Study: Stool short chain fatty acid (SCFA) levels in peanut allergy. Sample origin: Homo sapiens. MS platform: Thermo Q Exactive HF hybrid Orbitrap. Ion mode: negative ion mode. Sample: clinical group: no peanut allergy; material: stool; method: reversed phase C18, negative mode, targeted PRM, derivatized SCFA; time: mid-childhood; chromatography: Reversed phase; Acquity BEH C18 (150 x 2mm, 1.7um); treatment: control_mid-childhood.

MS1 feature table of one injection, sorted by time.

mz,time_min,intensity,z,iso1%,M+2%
211.830,4.32,1.4e4,-,-,-
190.888,4.32,1.2e4,-,-,-
309.880,4.32,1.1e4,-,-,-
210.063,4.32,1.5e4,-,-,-
165.019,4.32,1.4e4,-,-,-
206.076,4.32,1.3e4,-,-,-
309.870,4.33,2.3e4,-,-,-
188.094,4.33,1.5e4,-,-,-
232.927,4.33,1.4e4,-,-,-
161.056,4.33,1.5e4,-,-,-
174.051,4.33,1.4e4,-,-,-
312.095,4.33,1.1e4,-,-,-
186.044,4.34,1.4e4,-,-,-
259.861,4.34,1.2e4,-,-,-
190.881,4.34,1.6e4,-,-,-
259.816,4.35,2.7e4,-,-,-
349.938,4.35,1.4e4,-,-,-
210.940,4.35,1.3e4,-,-,-
163.897,4.36,1.6e4,-,-,-
190.975,4.36,1.3e4,-,-,-
333.096,4.36,1.3e4,-,-,-
253.084,4.36,1.2e4,-,-,-
250.058,4.36,1.4e4,-,-,-
268.880,4.36,1.2e4,-,-,-
182.921,4.37,2.7e4,-,-,-
169.833,4.37,2.3e4,-,-,-
168.029,4.39,1.2e4,-,-,-
167.836,4.40,2.6e4,-,-,-
265.058,4.40,2.4e4,-,-,-
307.080,4.40,1.3e4,-,-,-
182.921,4.41,2.4e4,-,-,-
344.112,4.41,1.6e4,-,-,-
235.047,4.41,1.4e4,-,-,-
324.095,4.41,1.6e4,-,-,-
204.036,4.41,1.5e4,-,-,-
239.028,4.41,1.4e4,-,-,-
186.025,4.41,1.3e4,-,-,-
266.883,4.42,1.5e4,-,-,-
218.946,4.42,1.5e4,-,-,-
329.101,4.42,1.5e4,-,-,-
174.051,4.42,1.4e4,-,-,-
267.110,4.42,1.3e4,-,-,-
188.067,4.42,2.1e4,-,-,-
195.060,4.42,1.6e4,-,-,-
294.954,4.42,1.6e4,-,-,-
194.093,4.42,1.5e4,-,-,-
178.020,4.42,1.4e4,-,-,-
252.110,4.43,1.8e4,-,-,-
249.074,4.43,1.7e4,-,-,-
183.934,4.43,1.5e4,-,-,-
202.929,4.43,1.4e4,-,-,-
170.012,4.44,1.8e4,-,-,-
161.056,4.44,1.7e4,-,-,-
228.099,4.44,1.5e4,-,-,-
152.001,4.44,1.5e4,-,-,-
281.101,4.45,1.8e4,-,-,-
190.081,4.45,1.6e4,-,-,-
248.900,4.46,1.8e4,-,-,-
217.050,4.46,1.7e4,-,-,-
216.937,4.46,1.6e4,-,-,-
283.105,4.46,1.8e4,-,-,-
261.100,4.46,1.6e4,-,-,-
153.868,4.46,1.4e4,-,-,-
155.009,4.46,2.4e4,-,-,-
279.074,4.46,2.2e4,-,-,-
187.035,4.46,1.5e4,-,-,-
190.020,4.46,1.5e4,-,-,-
158.056,4.47,3.5e4,-,-,-
161.055,4.47,2.1e4,-,-,-
156.049,4.47,1.9e4,-,-,-
218.946,4.47,1.4e4,-,-,-
184.036,4.47,4.5e4,-,-,-
187.039,4.47,1.8e4,-,-,-
235.047,4.47,1.7e4,-,-,-
252.110,4.48,1.9e4,-,-,-
221.079,4.48,1.7e4,-,-,-
173.023,4.48,1.6e4,-,-,-
258.063,4.48,1.6e4,-,-,-
322.116,4.48,1.6e4,-,-,-
192.060,4.48,1.5e4,-,-,-
191.946,4.48,1.5e4,-,-,-
188.067,4.48,2.0e4,-,-,-
194.076,4.48,1.7e4,-,-,-
324.095,4.48,1.6e4,-,-,-
318.096,4.49,1.9e4,-,-,-
201.089,4.49,1.8e4,-,-,-
292.069,4.49,1.8e4,-,-,-
215.042,4.49,2.2e4,-,-,-
212.983,4.49,1.6e4,-,-,-
297.111,4.49,1.4e4,-,-,-
230.078,4.50,2.7e4,-,-,-
158.056,4.51,3.7e4,-,-,-
161.056,4.51,2.4e4,-,-,-
204.041,4.51,2.1e4,-,-,-
206.033,4.51,2.0e4,-,-,-
158.071,4.51,1.8e4,-,-,-
171.077,4.51,1.7e4,-,-,-
202.083,4.51,1.6e4,-,-,-
201.063,4.51,1.4e4,-,-,-
315.085,4.51,1.9e4,-,-,-
151.070,4.51,1.7e4,-,-,-
227.042,4.51,1.7e4,-,-,-
186.025,4.52,1.8e4,-,-,-
270.100,4.52,1.8e4,-,-,-
171.052,4.52,1.5e4,-,-,-
294.954,4.52,2.1e4,-,-,-
199.073,4.52,2.1e4,-,-,-
172.036,4.52,2.0e4,-,-,-
271.069,4.52,2.0e4,-,-,-
257.958,4.52,1.9e4,-,-,-
304.117,4.52,1.6e4,-,-,-
206.076,4.52,1.6e4,-,-,-
241.050,4.53,2.8e4,-,-,-
228.099,4.53,1.8e4,-,-,-
269.116,4.53,1.8e4,-,-,-
231.052,4.53,1.8e4,-,-,-
221.079,4.53,1.7e4,-,-,-
271.105,4.53,1.6e4,-,-,-
228.062,4.53,3.5e4,-,-,-
256.921,4.53,1.5e4,-,-,-
163.027,4.53,2.5e4,-,-,-
315.121,4.53,1.8e4,-,-,-
218.946,4.53,1.5e4,-,-,-
262.058,4.54,1.5e4,-,-,-
161.056,4.54,2.2e4,-,-,-
173.023,4.54,1.7e4,-,-,-
192.060,4.54,1.7e4,-,-,-
190.020,4.54,1.6e4,-,-,-
205.084,4.54,1.5e4,-,-,-
232.944,4.55,1.6e4,-,-,-
186.044,4.55,1.6e4,-,-,-
298.079,4.55,1.6e4,-,-,-
173.020,4.56,2.9e4,-,-,-
208.934,4.56,2.3e4,-,-,-
202.929,4.56,1.6e4,-,-,-
202.047,4.56,1.4e4,-,-,-
306.121,4.57,1.6e4,-,-,-
182.899,4.58,1.7e4,-,-,-
152.001,4.58,1.7e4,-,-,-
320.111,4.58,1.6e4,-,-,-
227.042,4.58,1.5e4,-,-,-
275.880,4.58,1.6e4,-,-,-
353.896,4.58,1.6e4,-,-,-
207.918,4.58,1.5e4,-,-,-
315.085,4.58,1.5e4,-,-,-
317.101,4.58,3.9e4,-,-,-
158.056,4.58,3.2e4,-,-,-
200.023,4.58,3.1e4,-,-,-
161.055,4.58,2.2e4,-,-,-
208.036,4.58,2.1e4,-,-,-
192.060,4.58,2.0e4,-,-,-
299.100,4.58,1.7e4,-,-,-
346.127,4.58,1.6e4,-,-,-
250.145,4.58,1.6e4,-,-,-
171.957,4.58,1.6e4,-,-,-
245.045,4.58,1.6e4,-,-,-
316.948,4.58,1.5e4,-,-,-
265.911,4.59,1.5e4,-,-,-
310.116,4.60,2.1e4,-,-,-
171.031,4.60,1.9e4,-,-,-
209.018,4.60,1.8e4,-,-,-
259.816,4.60,1.4e4,-,-,-
227.078,4.61,5.1e4,-,-,-
306.085,4.61,2.7e4,-,-,-
309.096,4.61,2.6e4,-,-,-
250.058,4.61,2.6e4,-,-,-
170.012,4.61,2.4e4,-,-,-
194.093,4.61,2.3e4,-,-,-
161.055,4.61,2.3e4,-,-,-
174.051,4.61,2.2e4,-,-,-
204.036,4.61,2.0e4,-,-,-
271.068,4.61,1.7e4,-,-,-
182.093,4.61,1.9e4,-,-,-
283.068,4.62,2.3e4,-,-,-
203.068,4.62,2.0e4,-,-,-
283.105,4.62,2.0e4,-,-,-
229.916,4.62,1.8e4,-,-,-
162.049,4.63,2.0e4,-,-,-
172.036,4.63,1.7e4,-,-,-
323.111,4.63,2.8e4,-,-,-
163.027,4.63,1.8e4,-,-,-
204.041,4.63,1.7e4,-,-,-
176.022,4.64,4.2e4,-,-,-
246.063,4.64,3.7e4,-,-,-
229.050,4.64,3.7e4,-,-,-
196.036,4.64,3.6e4,-,-,-
223.047,4.64,3.0e4,-,-,-
199.083,4.64,2.6e4,-,-,-
185.067,4.64,2.6e4,-,-,-
188.067,4.64,2.3e4,-,-,-
199.073,4.64,2.3e4,-,-,-
209.104,4.64,2.1e4,-,-,-
160.014,4.64,2.1e4,-,-,-
221.079,4.64,2.1e4,-,-,-
158.072,4.64,1.9e4,-,-,-
258.063,4.64,1.7e4,-,-,-
307.080,4.64,1.6e4,-,-,-
188.023,4.64,4.6e4,-,-,-
238.094,4.64,4.0e4,-,-,-
158.056,4.64,3.9e4,-,-,-
